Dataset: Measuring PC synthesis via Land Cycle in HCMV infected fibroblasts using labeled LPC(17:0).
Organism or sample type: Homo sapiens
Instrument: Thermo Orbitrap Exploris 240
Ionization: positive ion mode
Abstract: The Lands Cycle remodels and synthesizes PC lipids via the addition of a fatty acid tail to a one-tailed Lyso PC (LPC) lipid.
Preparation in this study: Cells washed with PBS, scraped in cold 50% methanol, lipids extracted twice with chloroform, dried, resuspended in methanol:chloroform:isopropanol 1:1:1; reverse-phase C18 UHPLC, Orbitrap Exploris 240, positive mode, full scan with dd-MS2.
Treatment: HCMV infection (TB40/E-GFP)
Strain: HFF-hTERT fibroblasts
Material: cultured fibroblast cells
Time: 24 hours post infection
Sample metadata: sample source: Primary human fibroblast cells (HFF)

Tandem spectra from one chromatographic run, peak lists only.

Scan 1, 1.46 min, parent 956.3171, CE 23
(430.6955 39)
(490.6520 44)
(546.6138 69)
(548.6104 88)
(550.6071 37)
(604.5710 40)
(606.5692 70)
(664.5272 100)
(666.5242 76)
(782.4427 40)

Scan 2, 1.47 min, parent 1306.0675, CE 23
(664.5259 5)
(776.4492 5)
(778.4464 41)
(780.4435 100)
(782.4406 94)
(784.4376 32)
(786.4324 5)
(954.3195 10)
(956.3179 16)
(958.3160 10)

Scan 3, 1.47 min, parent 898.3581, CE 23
(430.6964 44)
(432.6945 47)
(488.6554 25)
(490.6534 44)
(546.6140 46)
(548.6106 100)
(606.5681 38)
(664.5264 35)
(780.4446 29)
(782.4416 39)

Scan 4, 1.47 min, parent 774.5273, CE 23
(221.8978 74)
(228.9624 100)
(424.6797 94)
(477.7021 67)
(592.5072 63)

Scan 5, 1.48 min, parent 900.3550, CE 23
(228.9689 51)
(430.6975 46)
(432.6942 63)
(490.6535 38)
(548.6116 100)
(550.6087 79)
(606.5668 37)
(608.5671 72)
(666.5245 54)
(784.4376 52)

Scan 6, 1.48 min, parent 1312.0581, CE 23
(666.5245 4)
(668.5223 6)
(780.4440 18)
(782.4402 59)
(784.4377 100)
(786.4344 74)
(788.4308 26)
(958.3099 8)
(960.3110 16)
(962.3090 13)

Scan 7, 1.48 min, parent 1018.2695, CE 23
(548.6099 62)
(550.6067 89)
(552.6044 38)
(608.5643 47)
(610.5644 41)
(664.5268 68)
(666.5236 93)
(668.5215 100)
(782.4396 47)
(784.4349 81)

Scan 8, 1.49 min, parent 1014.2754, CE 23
(430.6968 28)
(546.6149 61)
(548.6099 62)
(604.5725 33)
(606.5692 42)
(662.5294 43)
(664.5273 100)
(666.5230 55)
(780.4430 64)
(782.4378 49)

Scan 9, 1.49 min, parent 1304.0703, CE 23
(664.5283 4)
(776.4476 13)
(778.4459 70)
(780.4429 100)
(782.4404 47)
(784.4389 9)
(786.4332 9)
(952.3218 5)
(954.3166 15)
(956.3140 13)

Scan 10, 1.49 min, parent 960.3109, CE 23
(432.6934 41)
(492.6504 39)
(548.6105 71)
(550.6074 100)
(552.6033 44)
(608.5665 60)
(610.5627 46)
(666.5235 81)
(668.5212 93)
(784.4352 52)

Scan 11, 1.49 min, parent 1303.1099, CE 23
(776.4484 8)
(778.4474 52)
(780.4435 100)
(782.4411 96)
(784.4380 55)
(786.4354 22)
(954.3194 13)
(956.3184 17)
(958.3138 19)
(1016.2704 7)

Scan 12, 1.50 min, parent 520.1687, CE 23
(133.0857 1)
(228.9720 1)
(375.8304 1)
(520.1684 100)

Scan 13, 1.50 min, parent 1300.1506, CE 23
(776.4479 63)
(778.4463 100)
(780.4434 58)
(782.4409 98)
(784.4377 88)
(786.4346 43)
(952.3212 14)
(956.3174 24)
(958.3137 29)
(960.3140 28)

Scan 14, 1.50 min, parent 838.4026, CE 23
(228.9619 52)
(254.8245 53)
(256.8210 39)
(428.6995 33)
(430.6989 64)
(490.6526 48)
(546.6132 53)
(548.6114 66)
(778.4475 65)
(780.4440 100)

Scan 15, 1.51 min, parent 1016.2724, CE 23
(432.6935 37)
(546.6144 47)
(548.6102 100)
(550.6073 49)
(606.5703 57)
(608.5661 41)
(664.5275 72)
(666.5237 100)
(782.4427 70)
(784.4373 48)

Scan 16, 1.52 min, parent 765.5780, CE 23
(119.9945 52)
(145.0716 56)
(149.9382 61)
(202.0893 91)
(228.9621 100)
(285.7280 58)
(607.6500 58)

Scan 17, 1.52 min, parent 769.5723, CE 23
(189.8704 63)
(202.0894 100)
(228.9616 97)
(360.8013 54)
(690.1110 54)

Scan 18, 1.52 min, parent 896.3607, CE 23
(202.0894 54)
(254.8238 42)
(430.6976 100)
(488.6547 66)
(546.6155 93)
(548.6118 81)
(604.5714 52)
(606.5695 63)
(778.4481 39)
(780.4441 57)

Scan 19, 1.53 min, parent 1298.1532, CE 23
(776.4490 18)
(778.4448 28)
(780.4441 84)
(782.4408 100)
(784.4369 54)
(786.4348 23)
(954.3173 11)
(956.3297 21)
(958.3140 17)
(960.3132 12)

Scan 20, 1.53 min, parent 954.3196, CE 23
(430.6959 43)
(488.6559 40)
(544.6169 31)
(546.6139 97)
(548.6110 56)
(604.5717 69)
(606.5711 37)
(662.5297 62)
(664.5270 100)
(780.4436 63)

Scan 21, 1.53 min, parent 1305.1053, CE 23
(228.9688 7)
(664.5276 8)
(778.4473 29)
(780.4434 82)
(782.4410 100)
(784.4379 62)
(786.4352 25)
(956.3176 14)
(958.3157 18)
(960.3099 7)

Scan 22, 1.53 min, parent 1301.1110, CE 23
(776.4494 17)
(778.4487 62)
(780.4446 100)
(782.4407 61)
(784.4374 28)
(954.3189 31)
(956.3179 33)
(958.3084 21)
(1012.2770 17)
(1014.2764 20)

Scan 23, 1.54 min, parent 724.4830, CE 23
(80.9480 22)
(254.8235 56)
(256.8210 100)
(258.8175 44)
(372.7387 77)
(374.7350 77)
(430.6968 33)
(432.6944 61)
(434.6909 22)
(490.6533 31)

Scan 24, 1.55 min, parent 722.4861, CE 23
(254.8232 81)
(256.8203 100)
(258.8177 24)
(370.7422 37)
(372.7382 100)
(374.7354 39)
(430.6965 71)
(432.6943 34)
(488.6554 28)
(490.6521 40)

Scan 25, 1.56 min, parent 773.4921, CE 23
(99.8981 49)
(162.9088 49)
(228.9667 100)
(234.9208 58)
(285.0787 59)
(323.9950 52)
(428.5181 63)
(537.2888 59)
(624.4157 64)

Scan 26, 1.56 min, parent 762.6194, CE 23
(121.0599 46)
(208.7582 53)
(228.9614 100)
(228.9735 78)
(387.6635 55)
(536.1915 51)
(617.1395 46)

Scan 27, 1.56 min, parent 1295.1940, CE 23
(776.4490 13)
(778.4482 31)
(780.4421 55)
(782.4414 100)
(784.4374 82)
(786.4347 37)
(956.3203 21)
(958.3136 20)
(960.3060 21)
(1018.2731 11)

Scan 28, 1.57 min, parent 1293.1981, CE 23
(228.9727 12)
(778.4463 15)
(780.4424 64)
(782.4409 100)
(784.4388 66)
(786.4337 16)
(954.3193 11)
(956.3141 13)
(958.3154 26)
(1016.2824 15)

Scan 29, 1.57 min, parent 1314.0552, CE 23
(228.9662 8)
(780.4429 19)
(782.4406 34)
(784.4368 86)
(786.4343 100)
(788.4301 59)
(790.4259 12)
(960.3122 9)
(962.3090 13)
(964.3021 12)

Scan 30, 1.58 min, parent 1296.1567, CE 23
(778.4469 41)
(780.4437 100)
(782.4402 88)
(784.4377 38)
(786.4358 23)
(788.4318 16)
(956.3152 28)
(958.3107 17)
(962.3042 8)
(1014.2760 9)

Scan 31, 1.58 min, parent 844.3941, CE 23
(228.9686 100)
(270.8203 34)
(381.4090 38)
(550.6063 61)
(552.6047 53)
(631.7257 42)
(704.9308 37)
(782.4385 48)
(784.4457 42)
(786.4406 59)

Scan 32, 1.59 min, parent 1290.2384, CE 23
(228.9724 17)
(778.4510 35)
(780.4443 81)
(782.4398 100)
(784.4386 91)
(786.4348 33)
(956.3151 39)
(958.3203 73)
(960.3101 64)
(962.3087 25)

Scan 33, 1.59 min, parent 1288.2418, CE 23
(778.4471 24)
(780.4415 66)
(782.4418 100)
(784.4406 59)
(786.4346 25)
(954.3229 21)
(956.3205 63)
(958.3153 83)
(960.3101 23)
(1016.2772 17)

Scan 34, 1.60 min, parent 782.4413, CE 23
(256.8205 35)
(372.7380 35)
(430.6960 81)
(432.6934 100)
(434.6900 31)
(488.6544 47)
(490.6520 86)
(548.6101 81)
(550.6074 45)
(606.5690 34)

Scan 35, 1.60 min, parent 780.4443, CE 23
(254.8234 26)
(372.7380 37)
(428.6992 37)
(430.6964 100)
(432.6933 54)
(488.6550 66)
(490.6518 46)
(546.6137 62)
(548.6107 59)
(606.5677 30)

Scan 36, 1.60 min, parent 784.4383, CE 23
(256.8206 25)
(374.7349 34)
(430.6963 44)
(432.6932 100)
(434.6908 64)
(490.6518 57)
(548.6105 41)
(550.6077 69)
(552.6042 26)
(608.5664 29)

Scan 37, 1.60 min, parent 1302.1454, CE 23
(776.4485 30)
(778.4465 100)
(780.4432 78)
(782.4435 29)
(784.4371 35)
(786.4344 18)
(788.4341 9)
(952.3234 12)
(954.3174 15)
(960.3131 8)

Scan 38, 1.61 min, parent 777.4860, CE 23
(310.8980 25)
(370.7419 32)
(428.6994 100)
(430.6965 90)
(447.9355 28)
(486.6594 60)
(488.6549 96)
(544.6153 64)
(546.6116 49)
(604.5751 41)

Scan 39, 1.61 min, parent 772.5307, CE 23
(81.0825 49)
(111.8947 49)
(128.8713 51)
(228.9657 100)
(252.2578 50)
(291.7691 56)
(296.1321 55)
(577.7586 50)
(609.6673 65)
(624.3447 49)

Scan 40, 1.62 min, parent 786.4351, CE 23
(256.8202 25)
(374.7345 23)
(376.7309 24)
(432.6935 85)
(434.6904 100)
(436.6872 39)
(490.6530 32)
(550.6071 63)
(552.6044 69)
(610.5624 32)

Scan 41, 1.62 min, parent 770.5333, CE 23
(84.9446 81)
(111.1046 85)
(141.9720 81)
(159.1937 97)
(175.9219 80)
(216.0125 88)
(228.9645 91)
(352.4293 90)
(672.2657 89)
(685.5771 100)

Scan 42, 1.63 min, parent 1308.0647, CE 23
(664.5272 4)
(778.4465 17)
(780.4437 64)
(782.4405 100)
(784.4373 66)
(786.4360 16)
(956.3174 11)
(958.3135 16)
(960.3141 6)
(1016.2718 3)

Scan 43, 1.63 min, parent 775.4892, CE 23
(198.0434 44)
(202.0894 73)
(228.9635 100)
(428.7006 79)
(486.6609 68)
(554.0499 46)
(597.5536 46)
(617.4219 47)

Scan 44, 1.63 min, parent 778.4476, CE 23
(254.8238 29)
(370.7412 25)
(372.7382 27)
(428.6996 78)
(430.6965 100)
(486.6581 47)
(488.6545 72)
(544.6164 39)
(546.6133 90)
(604.5717 39)

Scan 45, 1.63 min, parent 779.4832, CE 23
(256.8217 27)
(314.7793 24)
(428.6997 21)
(430.6966 100)
(432.6950 43)
(488.6564 60)
(490.6542 43)
(546.6152 47)
(548.6102 62)
(604.5720 26)

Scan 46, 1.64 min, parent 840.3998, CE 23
(228.9726 46)
(256.8210 48)
(430.6976 44)
(432.6931 63)
(546.6136 58)
(548.6110 69)
(550.6067 58)
(780.4434 64)
(782.4432 100)
(784.4373 43)

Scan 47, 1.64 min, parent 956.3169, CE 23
(430.6976 39)
(488.6570 37)
(546.6133 70)
(548.6108 91)
(550.6073 37)
(606.5698 87)
(664.5258 100)
(666.5246 61)
(780.4458 39)
(782.4414 41)

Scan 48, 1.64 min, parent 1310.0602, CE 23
(778.4449 8)
(780.4431 36)
(782.4405 85)
(784.4378 100)
(786.4350 44)
(788.4310 7)
(956.3177 5)
(958.3124 14)
(960.3098 16)
(962.3090 4)

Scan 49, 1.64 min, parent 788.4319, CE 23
(258.8181 35)
(374.7364 27)
(376.7329 38)
(430.6971 27)
(432.6943 36)
(434.6906 100)
(436.6880 94)
(550.6077 27)
(552.6023 55)
(554.6017 47)

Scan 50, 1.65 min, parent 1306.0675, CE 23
(664.5257 7)
(776.4484 4)
(778.4465 37)
(780.4434 100)
(782.4405 87)
(784.4367 29)
(954.3169 7)
(956.3163 16)
(958.3105 10)
(1014.2745 4)

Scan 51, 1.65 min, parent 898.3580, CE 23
(430.6966 80)
(432.6954 78)
(488.6563 77)
(490.6541 81)
(546.6171 44)
(548.6109 100)
(606.5688 81)
(666.5272 59)
(780.4395 59)
(782.4391 41)

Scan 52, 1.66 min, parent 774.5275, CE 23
(90.0048 54)
(115.9714 51)
(130.9955 55)
(228.9662 100)
(232.8377 56)
(254.1128 50)
(258.7896 52)
(295.3455 52)
(329.1025 59)

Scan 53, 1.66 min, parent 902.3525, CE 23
(96.9222 25)
(408.7365 26)
(432.6954 30)
(434.6904 26)
(550.6066 100)
(552.6041 41)
(608.5676 25)
(668.5204 34)
(782.4409 24)
(784.4378 34)

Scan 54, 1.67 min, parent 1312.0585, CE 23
(228.9621 6)
(778.4442 7)
(780.4429 21)
(782.4405 59)
(784.4377 100)
(786.4349 85)
(788.4305 28)
(958.3118 7)
(960.3127 15)
(962.3119 8)

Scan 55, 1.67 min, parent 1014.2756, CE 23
(430.6969 30)
(488.6561 30)
(546.6124 68)
(548.6102 56)
(662.5299 50)
(664.5265 100)
(666.5229 60)
(722.4838 30)
(780.4442 57)
(782.4399 44)

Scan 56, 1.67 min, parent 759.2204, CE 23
(221.0846 30)
(281.0514 36)
(299.0615 100)
(300.0635 32)
(356.0716 35)
(360.0294 26)
(416.0379 31)
(429.0889 44)
(430.0891 46)
(504.1076 63)

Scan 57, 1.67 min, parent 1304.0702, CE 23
(664.5284 5)
(776.4489 13)
(778.4464 63)
(780.4435 100)
(782.4410 43)
(784.4382 10)
(786.4331 8)
(952.3220 7)
(954.3207 12)
(956.3175 15)

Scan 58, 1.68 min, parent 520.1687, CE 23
(193.7785 1)
(228.9643 1)
(453.5530 1)
(477.2737 1)
(520.1684 100)

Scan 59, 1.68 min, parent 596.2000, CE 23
(596.1994 100)

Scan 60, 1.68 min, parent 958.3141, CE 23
(490.6524 36)
(548.6110 78)
(550.6078 71)
(606.5711 44)
(608.5665 58)
(664.5276 65)
(666.5235 100)
(668.5223 45)
(782.4438 33)
(784.4413 31)

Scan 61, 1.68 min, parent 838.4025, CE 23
(131.0774 35)
(217.2071 38)
(228.9676 100)
(254.8246 53)
(430.6965 44)
(433.3522 36)
(488.6541 68)
(538.3475 36)
(546.6148 60)
(780.4460 58)

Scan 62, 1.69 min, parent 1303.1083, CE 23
(776.4534 11)
(778.4466 59)
(780.4442 99)
(782.4418 100)
(784.4370 59)
(786.4350 14)
(954.3177 12)
(956.3188 14)
(958.3122 12)
(960.3116 12)

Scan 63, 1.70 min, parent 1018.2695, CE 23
(432.6937 32)
(548.6120 48)
(550.6072 53)
(552.6049 44)
(608.5634 47)
(664.5280 41)
(666.5234 100)
(668.5220 80)
(782.4463 43)
(784.4379 60)

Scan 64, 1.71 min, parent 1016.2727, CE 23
(432.6948 46)
(546.6145 45)
(548.6091 94)
(550.6069 55)
(606.5695 47)
(608.5669 38)
(664.5269 87)
(666.5251 100)
(782.4433 64)
(784.4406 53)

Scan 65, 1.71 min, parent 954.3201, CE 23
(430.6963 41)
(488.6561 42)
(544.6163 30)
(546.6135 100)
(548.6118 68)
(604.5727 66)
(662.5279 80)
(664.5265 85)
(722.4908 30)
(780.4423 43)

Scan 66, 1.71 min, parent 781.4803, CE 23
(228.9660 33)
(254.8236 32)
(372.7385 35)
(430.6955 95)
(432.6928 100)
(434.6918 37)
(488.6553 36)
(490.6505 78)
(548.6102 76)
(550.6069 35)

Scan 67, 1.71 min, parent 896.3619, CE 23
(228.9638 79)
(428.7012 52)
(430.6976 94)
(461.7361 45)
(486.6593 53)
(488.6556 58)
(546.6141 94)
(548.6107 100)
(606.5684 71)
(664.5314 50)

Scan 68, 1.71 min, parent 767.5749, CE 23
(103.9142 53)
(202.0894 100)
(233.0794 56)
(236.2770 52)
(525.1223 59)
(527.4528 65)
(719.3163 57)
(749.1555 58)

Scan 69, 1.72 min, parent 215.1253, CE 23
(117.0343 1)
(123.1544 1)
(129.9844 1)
(155.8373 1)
(201.0246 3)
(215.1253 100)

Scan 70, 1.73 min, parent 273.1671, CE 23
(55.0791 1)
(156.9684 1)
(228.9696 2)
(239.1974 1)
(248.0367 1)
(260.9915 1)
(273.1672 100)

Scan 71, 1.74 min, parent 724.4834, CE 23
(80.9480 31)
(254.8234 78)
(256.8208 100)
(258.8181 44)
(372.7379 79)
(374.7335 69)
(376.7323 34)
(430.6980 34)
(432.6938 48)
(490.6519 56)

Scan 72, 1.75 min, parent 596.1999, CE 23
(74.0954 91)
(103.1230 98)
(160.8534 94)
(192.9406 89)
(228.9694 91)
(402.7957 100)

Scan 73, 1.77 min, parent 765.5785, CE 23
(154.8148 34)
(228.9647 100)
(346.3434 36)
(355.1369 34)
(725.6122 39)
(747.7672 39)

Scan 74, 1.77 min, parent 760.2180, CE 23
(281.0515 54)
(299.0621 100)
(300.0633 39)
(355.0709 38)
(357.0685 46)
(359.0270 36)
(417.0351 39)
(430.0884 38)
(431.0871 58)
(505.1071 53)

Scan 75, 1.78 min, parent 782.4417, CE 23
(256.8206 30)
(372.7385 29)
(374.7345 32)
(430.6962 84)
(432.6932 100)
(488.6548 45)
(490.6514 77)
(546.6132 30)
(548.6102 80)
(550.6078 45)

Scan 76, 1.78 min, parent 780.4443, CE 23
(254.8235 20)
(372.7377 25)
(428.6998 33)
(430.6965 100)
(432.6935 49)
(488.6552 61)
(490.6517 47)
(546.6137 56)
(548.6103 60)
(606.5682 28)

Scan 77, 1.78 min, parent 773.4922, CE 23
(88.9265 100)
(111.9637 82)
(177.0536 82)
(444.8508 83)
(660.7705 77)

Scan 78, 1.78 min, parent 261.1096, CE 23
(82.9451 1)
(135.1299 1)
(228.9588 2)
(228.9711 1)
(261.1098 100)

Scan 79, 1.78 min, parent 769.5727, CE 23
(118.8767 24)
(193.0498 100)
(202.0892 32)
(323.7848 25)
(334.3987 21)
(373.1261 20)
(421.1059 21)

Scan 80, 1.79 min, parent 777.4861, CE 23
(228.9650 56)
(428.7027 53)
(430.6959 65)
(486.6595 53)
(488.6538 76)
(542.5065 32)
(544.6149 36)
(546.6135 100)
(604.5720 58)
(691.7747 31)

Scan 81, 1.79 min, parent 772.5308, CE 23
(83.9215 88)
(126.9091 84)
(154.9018 69)
(178.9917 71)
(202.0893 100)
(252.7383 79)
(266.9064 75)
(281.1028 74)
(291.8591 70)
(745.7203 69)

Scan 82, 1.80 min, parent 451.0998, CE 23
(92.0066 1)
(451.1002 100)

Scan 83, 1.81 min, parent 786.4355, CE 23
(258.8181 27)
(374.7342 36)
(432.6933 75)
(434.6901 100)
(436.6873 40)
(490.6524 45)
(550.6073 61)
(552.6045 56)
(608.5674 23)
(610.5630 33)

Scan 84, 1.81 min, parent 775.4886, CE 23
(155.1148 70)
(267.0411 63)
(384.3283 58)
(428.6999 100)
(433.9846 61)
(444.8839 64)
(482.0048 62)
(493.4788 63)
(624.3679 69)
(653.5677 62)

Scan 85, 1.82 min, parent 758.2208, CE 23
(149.0450 13)
(239.0951 18)
(281.0504 34)
(299.0614 100)
(341.0175 14)
(355.0701 40)
(359.0283 24)
(415.0365 54)
(429.0878 57)
(503.1074 50)

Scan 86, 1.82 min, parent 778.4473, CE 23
(254.8236 26)
(370.7403 34)
(372.7379 22)
(428.6996 84)
(430.6961 100)
(486.6582 52)
(488.6549 90)
(544.6177 43)
(546.6130 87)
(604.5721 43)

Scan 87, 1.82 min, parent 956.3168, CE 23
(430.6969 34)
(488.6551 32)
(490.6517 29)
(546.6157 62)
(548.6119 73)
(606.5706 56)
(662.5276 36)
(664.5289 100)
(666.5255 47)
(782.4409 30)

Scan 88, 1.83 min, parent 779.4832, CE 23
(228.9719 37)
(372.7372 39)
(430.6960 100)
(432.6934 49)
(488.6554 91)
(490.6521 57)
(546.6151 49)
(548.6108 73)
(604.5713 38)
(606.5665 37)

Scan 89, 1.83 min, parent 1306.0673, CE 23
(666.5225 5)
(778.4477 32)
(780.4443 100)
(782.4413 90)
(784.4395 26)
(786.4295 5)
(954.3197 9)
(956.3219 15)
(958.3164 10)
(1014.2750 5)

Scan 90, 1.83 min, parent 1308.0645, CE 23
(228.9697 5)
(666.5250 5)
(778.4460 17)
(780.4442 67)
(782.4411 100)
(784.4382 63)
(786.4346 14)
(956.3144 10)
(958.3146 11)
(960.3147 9)

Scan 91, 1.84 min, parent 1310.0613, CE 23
(666.5249 8)
(780.4418 31)
(782.4397 77)
(784.4377 100)
(786.4340 50)
(788.4359 5)
(956.3192 6)
(958.3156 19)
(960.3095 12)
(962.3053 6)

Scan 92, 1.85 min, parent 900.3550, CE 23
(202.0893 56)
(228.9609 35)
(254.8238 34)
(348.2452 33)
(432.6947 90)
(548.6128 60)
(550.6061 100)
(608.5651 55)
(664.5255 36)
(666.5312 42)

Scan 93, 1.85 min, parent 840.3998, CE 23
(256.8216 67)
(317.9059 43)
(349.1664 47)
(424.0530 42)
(430.6982 94)
(432.6945 83)
(490.6531 50)
(548.6091 100)
(716.8661 44)
(784.9949 46)

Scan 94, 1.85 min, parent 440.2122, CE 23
(440.2115 100)

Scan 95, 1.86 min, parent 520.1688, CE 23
(59.9080 1)
(70.0399 1)
(79.0080 1)
(152.1960 1)
(228.9670 1)
(520.1685 100)

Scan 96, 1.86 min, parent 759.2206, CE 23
(281.0507 68)
(299.0612 100)
(300.0624 56)
(355.0696 31)
(415.0364 42)
(416.0360 34)
(429.0894 45)
(430.0876 75)
(503.1098 34)
(504.1085 52)

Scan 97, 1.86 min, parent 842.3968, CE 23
(92.9806 65)
(100.9903 60)
(256.8215 74)
(432.6940 68)
(434.6930 71)
(523.8747 65)
(550.6125 64)
(618.9682 64)
(780.4506 78)
(782.4399 100)

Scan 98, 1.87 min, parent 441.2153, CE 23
(83.8720 1)
(203.1187 1)
(208.2177 1)
(228.9626 1)
(441.2169 100)

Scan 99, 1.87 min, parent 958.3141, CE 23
(430.6977 52)
(432.6930 57)
(548.6118 87)
(550.6080 64)
(606.5731 61)
(608.5683 58)
(664.5259 98)
(666.5253 100)
(668.5237 43)
(782.4417 46)

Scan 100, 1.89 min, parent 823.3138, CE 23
(113.0600 1)
(195.1767 1)
(228.9690 2)
(290.6829 1)
(451.0782 1)
(692.4365 1)
(751.2939 5)
(791.9526 1)
(823.3132 100)

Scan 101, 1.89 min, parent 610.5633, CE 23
(202.0896 6)
(221.0846 14)
(239.0947 14)
(256.8205 8)
(281.0512 8)
(299.0618 18)
(355.0699 100)
(356.0701 14)
(415.0372 9)
(489.0566 6)

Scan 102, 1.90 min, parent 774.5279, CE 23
(228.9624 85)
(423.1320 58)
(424.6785 100)
(536.5999 57)
(623.4355 57)

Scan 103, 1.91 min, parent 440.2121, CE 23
(78.1000 83)
(86.1189 85)
(209.9776 86)
(222.8140 92)
(250.0641 92)
(307.7421 100)
(383.9944 89)

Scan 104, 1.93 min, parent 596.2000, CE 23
(596.1992 100)

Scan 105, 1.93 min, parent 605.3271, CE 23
(199.0880 1)
(238.8929 1)
(242.7761 1)
(254.8238 3)
(256.8206 2)
(314.7806 1)
(372.7397 1)
(572.9125 1)
(590.9254 3)
(605.3269 100)

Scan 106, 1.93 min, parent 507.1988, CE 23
(64.9917 5)
(85.0090 4)
(96.9218 6)
(218.0669 5)
(357.2435 5)
(507.1964 100)

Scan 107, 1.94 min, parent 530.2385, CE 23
(202.0894 100)
(228.9697 76)
(251.8058 48)
(427.3053 56)

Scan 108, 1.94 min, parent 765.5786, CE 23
(228.9621 100)
(301.3306 58)
(532.8476 62)

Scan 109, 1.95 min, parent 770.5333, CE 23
(93.1078 59)
(178.9929 51)
(193.0497 88)
(202.0894 100)
(414.4584 62)
(422.6841 85)
(457.7464 64)
(524.3128 65)
(536.5759 67)
(596.5310 61)

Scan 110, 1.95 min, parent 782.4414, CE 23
(256.8209 29)
(372.7383 28)
(430.6967 74)
(432.6935 100)
(488.6563 41)
(490.6526 75)
(546.6150 28)
(548.6107 72)
(550.6079 39)
(606.5700 28)

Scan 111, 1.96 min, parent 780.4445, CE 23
(254.8236 26)
(372.7377 34)
(428.7009 40)
(430.6967 100)
(432.6928 63)
(488.6552 69)
(490.6520 51)
(546.6138 62)
(548.6101 60)
(606.5703 35)

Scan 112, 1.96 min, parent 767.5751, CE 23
(80.9480 57)
(91.0572 48)
(150.1107 49)
(202.0895 100)
(228.9667 86)
(268.3117 50)
(282.7152 50)
(475.7606 48)
(499.8032 49)
(763.3916 50)

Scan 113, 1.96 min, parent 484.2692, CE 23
(59.0492 35)
(74.0923 24)
(128.1178 25)
(177.8374 30)
(228.9693 54)
(308.7628 57)
(337.1278 47)
(484.2763 100)

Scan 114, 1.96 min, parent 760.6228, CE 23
(221.0851 54)
(281.0506 87)
(299.0619 100)
(301.0591 43)
(355.0697 48)
(415.0372 48)
(429.0893 58)
(430.0888 62)
(431.0872 62)
(505.1065 80)

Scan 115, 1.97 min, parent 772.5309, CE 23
(105.8451 43)
(111.0188 32)
(228.9650 77)
(406.7396 31)
(422.6828 87)
(424.6792 100)
(533.3318 39)
(540.5957 44)
(740.2124 34)
(748.7349 30)

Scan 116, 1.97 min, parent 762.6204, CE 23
(144.1806 50)
(228.9645 100)
(279.8138 52)
(283.0497 58)
(301.0591 83)
(322.2309 46)
(323.3582 44)
(474.0758 50)
(528.6126 60)
(536.5541 47)

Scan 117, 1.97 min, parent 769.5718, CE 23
(80.9480 54)
(171.8208 29)
(176.8257 28)
(193.0501 100)
(202.0892 48)
(228.9680 65)
(256.8215 28)
(624.3876 35)
(667.5632 30)
(724.3918 30)

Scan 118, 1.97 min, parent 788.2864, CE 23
(227.0912 50)
(256.8228 12)
(281.1013 100)
(432.6928 21)
(434.6909 51)
(436.6896 36)
(492.6501 21)
(552.6056 32)
(554.6015 20)
(699.2421 35)
